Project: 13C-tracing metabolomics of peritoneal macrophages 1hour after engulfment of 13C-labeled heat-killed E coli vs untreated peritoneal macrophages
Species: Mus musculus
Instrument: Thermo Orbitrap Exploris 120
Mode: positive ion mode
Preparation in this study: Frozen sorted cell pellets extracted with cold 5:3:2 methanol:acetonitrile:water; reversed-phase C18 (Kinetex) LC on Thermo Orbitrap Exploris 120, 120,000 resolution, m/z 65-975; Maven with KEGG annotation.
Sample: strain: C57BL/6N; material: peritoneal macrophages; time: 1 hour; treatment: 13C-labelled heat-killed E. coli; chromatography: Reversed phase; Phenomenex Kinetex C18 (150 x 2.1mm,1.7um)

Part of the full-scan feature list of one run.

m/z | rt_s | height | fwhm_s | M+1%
89.507 | 2 | 4.9e6 | 1 | -
89.507 | 2 | 5.0e6 | 2 | -
99.512 | 2 | 2.6e6 | 3 | -
141.959 | 2 | 2.1e6 | 15 | -
113.964 | 2 | 1.8e6 | 3 | -
98.512 | 2 | 1.1e7 | 2 | 0
89.507 | 3 | 5.1e6 | 4 | -
110.020 | 3 | 2.4e6 | 3 | -
90.526 | 3 | 3.4e6 | 1 | -
98.512 | 3 | 1.1e7 | 1 | -
89.507 | 4 | 4.7e6 | 1 | -
99.512 | 4 | 2.2e6 | 1 | -
113.964 | 4 | 1.7e6 | 1 | -
98.512 | 4 | 1.1e7 | 3 | -
90.526 | 4 | 3.3e6 | 1 | -
99.512 | 6 | 2.5e6 | 4 | -
89.507 | 6 | 4.3e6 | 2 | -
90.526 | 6 | 3.3e6 | 2 | -
99.512 | 6 | 2.3e6 | 2 | -
110.020 | 6 | 2.0e6 | 1 | -
90.526 | 7 | 3.4e6 | 3 | -
113.964 | 8 | 1.5e6 | 5 | -
98.512 | 9 | 9.6e6 | 3 | -
99.512 | 9 | 2.3e6 | 2 | -
98.512 | 9 | 9.2e6 | 2 | -
89.507 | 9 | 4.0e6 | 2 | -
90.526 | 9 | 3.4e6 | 3 | -
89.507 | 12 | 4.3e6 | 1 | -
90.526 | 13 | 3.5e6 | 3 | -
113.964 | 15 | 1.4e6 | 4 | -
98.512 | 15 | 9.2e6 | 2 | -
89.507 | 16 | 4.1e6 | 4 | -
89.507 | 16 | 3.9e6 | 2 | -
90.526 | 16 | 3.3e6 | 2 | -
99.512 | 17 | 2.5e6 | 9 | -
141.959 | 17 | 1.6e6 | 16 | -
110.020 | 18 | 1.9e6 | 6 | -
89.507 | 19 | 3.9e6 | 1 | -
90.526 | 20 | 3.2e6 | 1 | -
182.985 | 20 | 1.6e6 | 16 | -
98.512 | 21 | 8.9e6 | 4 | -
89.507 | 21 | 3.9e6 | 3 | -
98.512 | 23 | 8.9e6 | 3 | -
110.020 | 23 | 1.9e6 | 5 | -
89.507 | 24 | 4.0e6 | 4 | -
90.526 | 25 | 3.3e6 | 1 | -
98.512 | 26 | 8.8e6 | 2 | 0
110.020 | 27 | 1.8e6 | 3 | -
99.512 | 27 | 2.1e6 | 8 | -
90.526 | 28 | 3.4e6 | 4 | -
89.507 | 28 | 3.8e6 | 4 | -
110.020 | 29 | 1.8e6 | 4 | -
90.526 | 30 | 3.4e6 | 1 | -
98.512 | 31 | 8.6e6 | 4 | -
158.961 | 31 | 2.6e6 | 32 | -
113.964 | 31 | 1.4e6 | 4 | -
82.537 | 32 | 2.1e6 | 3 | -
81.521 | 32 | 1.4e6 | 7 | -
89.507 | 32 | 4.0e6 | 4 | -
94.045 | 32 | 1.7e6 | 1 | -
90.526 | 32 | 1.8e7 | 1 | -
82.537 | 32 | 1.6e7 | 1 | -
90.526 | 33 | 3.6e7 | 1 | 0
73.532 | 33 | 8.0e6 | 1 | -
70.013 | 33 | 7.4e6 | 1 | -
94.045 | 33 | 7.1e6 | 2 | 1
102.034 | 33 | 6.4e6 | 1 | -
151.035 | 33 | 4.9e6 | 1 | 4
83.038 | 33 | 3.7e6 | 1 | -
167.013 | 33 | 3.1e6 | 1 | 5
82.537 | 33 | 3.1e7 | 1 | 0
81.521 | 33 | 1.6e7 | 1 | -
125.986 | 33 | 6.4e6 | 2 | 3
83.536 | 33 | 4.8e6 | 2 | -
71.029 | 33 | 2.6e6 | 2 | -
143.997 | 33 | 2.5e6 | 2 | 3
91.028 | 33 | 2.4e6 | 2 | -
128.019 | 33 | 2.2e6 | 2 | 2
82.537 | 33 | 3.0e7 | 2 | 1
99.531 | 33 | 3.8e6 | 2 | -
182.985 | 33 | 1.6e6 | 2 | -
88.023 | 33 | 1.3e6 | 2 | -
90.526 | 34 | 3.5e7 | 1 | 0
79.018 | 34 | 1.1e7 | 2 | -
83.038 | 34 | 2.8e6 | 2 | -
147.113 | 34 | 1.0e7 | 1 | 7
133.097 | 34 | 3.5e6 | 1 | 6
153.133 | 34 | 1.8e6 | 1 | -
130.086 | 34 | 1.6e6 | 2 | 6
84.081 | 34 | 1.4e6 | 1 | 5
156.077 | 34 | 1.6e6 | 2 | 7
191.077 | 34 | 1.9e6 | 2 | 7
175.119 | 35 | 2.5e6 | 3 | 8
188.176 | 35 | 1.5e6 | 2 | 9
189.160 | 35 | 2.2e6 | 2 | 9
668.870 | 35 | 2.1e6 | 1 | 12
226.951 | 35 | 6.4e7 | 1 | 3
430.914 | 35 | 1.6e7 | 1 | 7
362.926 | 35 | 1.5e7 | 1 | 5
158.964 | 35 | 1.5e7 | 2 | -
242.925 | 35 | 1.2e7 | 2 | 4
498.901 | 35 | 1.1e7 | 1 | 8
566.889 | 35 | 9.3e6 | 1 | 8
634.876 | 35 | 9.2e6 | 1 | 10
702.864 | 35 | 8.5e6 | 1 | 12
770.851 | 35 | 6.1e6 | 1 | 13
294.939 | 35 | 6.0e6 | 1 | 5
446.888 | 35 | 4.9e6 | 1 | 6
838.839 | 35 | 4.8e6 | 1 | 14
378.900 | 35 | 4.7e6 | 1 | 7
514.875 | 35 | 3.2e6 | 1 | 7
718.838 | 35 | 2.9e6 | 1 | 17
650.850 | 35 | 2.9e6 | 1 | 12
906.826 | 35 | 2.6e6 | 1 | 15
582.863 | 35 | 2.5e6 | 1 | 8
310.913 | 35 | 2.5e6 | 1 | -
786.825 | 35 | 2.2e6 | 1 | 17
736.858 | 35 | 2.2e6 | 1 | 8
744.845 | 35 | 2.0e6 | 1 | 15
710.851 | 35 | 2.0e6 | 1 | 17
854.813 | 35 | 1.8e6 | 1 | 23
778.838 | 35 | 1.8e6 | 1 | 16
676.857 | 35 | 1.7e6 | 1 | 18
812.832 | 35 | 1.6e6 | 1 | -
804.845 | 35 | 1.5e6 | 1 | -
642.863 | 35 | 1.4e6 | 1 | 13
174.938 | 35 | 1.4e6 | 2 | -
90.977 | 36 | 2.5e7 | 2 | 1
261.088 | 36 | 6.5e6 | 1 | 8
216.923 | 36 | 3.5e6 | 1 | -
283.070 | 36 | 3.5e6 | 1 | 7
239.106 | 36 | 9.5e6 | 1 | 8
280.092 | 36 | 3.2e6 | 1 | -
191.040 | 36 | 1.6e6 | 1 | -
80.948 | 36 | 4.1e6 | 1 | -
147.076 | 36 | 3.2e6 | 1 | 5
104.071 | 36 | 2.6e6 | 1 | 10
169.986 | 36 | 2.5e6 | 1 | -
184.073 | 36 | 1.8e6 | 1 | -
134.045 | 36 | 1.7e6 | 2 | 10
108.084 | 36 | 1.6e6 | 1 | -
148.004 | 36 | 1.5e6 | 2 | -
169.058 | 36 | 1.5e6 | 2 | -
142.948 | 36 | 1.4e6 | 1 | -
162.112 | 37 | 3.5e7 | 1 | 8
258.110 | 37 | 2.5e6 | 1 | -
203.150 | 37 | 2.4e6 | 1 | 9
164.930 | 37 | 2.3e6 | 2 | -
126.022 | 37 | 1.7e6 | 1 | -
192.024 | 37 | 1.7e6 | 1 | 11
148.060 | 37 | 5.5e6 | 2 | 13
118.086 | 37 | 8.8e6 | 2 | 5
122.027 | 37 | 4.3e6 | 2 | -
142.948 | 37 | 2.1e6 | 1 | -
203.053 | 37 | 1.3e6 | 2 | -
116.071 | 38 | 9.5e6 | 1 | 7
121.088 | 38 | 1.9e6 | 1 | -
370.052 | 38 | 1.9e6 | 1 | -
332.562 | 38 | 1.6e6 | 1 | 24
348.070 | 38 | 1.1e7 | 1 | 12
160.133 | 38 | 6.9e6 | 1 | 8
364.065 | 38 | 1.4e6 | 1 | 14
204.123 | 38 | 3.0e7 | 1 | 10
308.091 | 38 | 1.5e7 | 1 | 12
98.984 | 38 | 1.3e7 | 2 | -
219.134 | 38 | 3.5e6 | 1 | 10
182.081 | 38 | 3.3e6 | 1 | 8
86.097 | 38 | 3.2e6 | 1 | -
166.086 | 38 | 3.1e6 | 1 | 9
150.058 | 38 | 3.1e6 | 1 | -
138.122 | 38 | 2.4e6 | 1 | -
330.073 | 38 | 2.4e6 | 1 | 12
248.149 | 38 | 2.2e6 | 1 | -
189.123 | 38 | 2.2e6 | 1 | -
268.104 | 38 | 1.9e6 | 1 | -
218.139 | 38 | 1.9e6 | 1 | -
203.139 | 38 | 1.9e6 | 1 | 9
123.103 | 38 | 1.8e6 | 1 | -
233.150 | 38 | 1.8e6 | 1 | -
288.203 | 38 | 1.7e6 | 1 | 12
253.118 | 38 | 1.5e6 | 1 | -
102.128 | 38 | 1.4e6 | 1 | -
346.009 | 40 | 2.8e6 | 8 | 10
98.984 | 40 | 1.2e7 | 4 | -
98.512 | 41 | 2.5e6 | 2 | -
98.512 | 42 | 3.5e6 | 1 | -
315.080 | 42 | 1.9e6 | 7 | 11
98.512 | 43 | 5.1e6 | 1 | -
90.526 | 43 | 2.3e6 | 3 | -
89.507 | 43 | 2.3e6 | 2 | -
90.526 | 44 | 3.1e6 | 4 | -
110.020 | 44 | 1.9e6 | 8 | -
89.507 | 44 | 2.8e6 | 2 | -
293.098 | 46 | 6.3e6 | 8 | 11
98.512 | 47 | 6.2e6 | 1 | -
308.091 | 47 | 1.5e6 | 3 | 11
89.507 | 48 | 2.7e6 | 3 | -
90.526 | 48 | 3.0e6 | 1 | -
89.507 | 48 | 2.7e6 | 1 | -
98.512 | 49 | 6.7e6 | 2 | -
